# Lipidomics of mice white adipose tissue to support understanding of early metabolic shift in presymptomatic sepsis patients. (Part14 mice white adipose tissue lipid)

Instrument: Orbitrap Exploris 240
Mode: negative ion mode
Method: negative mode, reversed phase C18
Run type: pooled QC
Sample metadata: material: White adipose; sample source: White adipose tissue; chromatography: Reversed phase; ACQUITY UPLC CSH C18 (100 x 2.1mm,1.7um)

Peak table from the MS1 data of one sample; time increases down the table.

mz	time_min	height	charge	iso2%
1085.128	8.02	6.4e5	1	89
243.053	8.02	5.6e5	-	-
1001.125	8.02	3.9e5	-	-
730.178	8.03	1.3e6	-	-
976.232	8.03	1.2e6	-	-
203.074	8.03	1.2e6	-	-
996.125	8.03	8.7e5	-	-
655.159	8.03	8.0e5	-	-
447.064	8.03	4.3e5	-	-
595.098	8.03	4.3e5	-	-
238.561	8.03	4.1e5	-	-
1019.221	8.04	2.6e6	1	-
580.071	8.04	2.4e6	-	-
317.072	8.04	1.3e6	-	-
731.176	8.04	1.1e6	1	-
865.161	8.04	9.7e5	-	-
985.213	8.04	8.7e5	1	-
597.080	8.04	7.1e5	-	-
1063.229	8.04	6.3e5	1	-
1073.177	8.04	5.3e5	-	-
669.119	8.05	3.3e6	1	-
203.087	8.05	3.0e6	-	-
581.068	8.05	1.8e6	-	-
937.181	8.05	1.7e6	1	76
1068.065	8.05	1.2e6	-	-
760.548	8.05	1.0e6	1	-
870.546	8.05	6.9e5	-	-
999.125	8.05	6.0e5	-	-
787.164	8.07	8.4e5	-	-
656.159	8.07	4.7e5	-	-
877.212	8.09	1.4e6	1	-
736.548	8.09	4.2e5	-	-
653.086	8.11	3.5e6	-	-
654.087	8.11	2.6e6	-	-
655.087	8.11	2.1e6	1	-
744.209	8.11	2.0e6	-	-
861.183	8.11	1.1e6	-	-
713.145	8.11	6.4e5	-	-
863.181	8.11	6.4e5	-	-
671.098	8.12	2.5e6	-	-
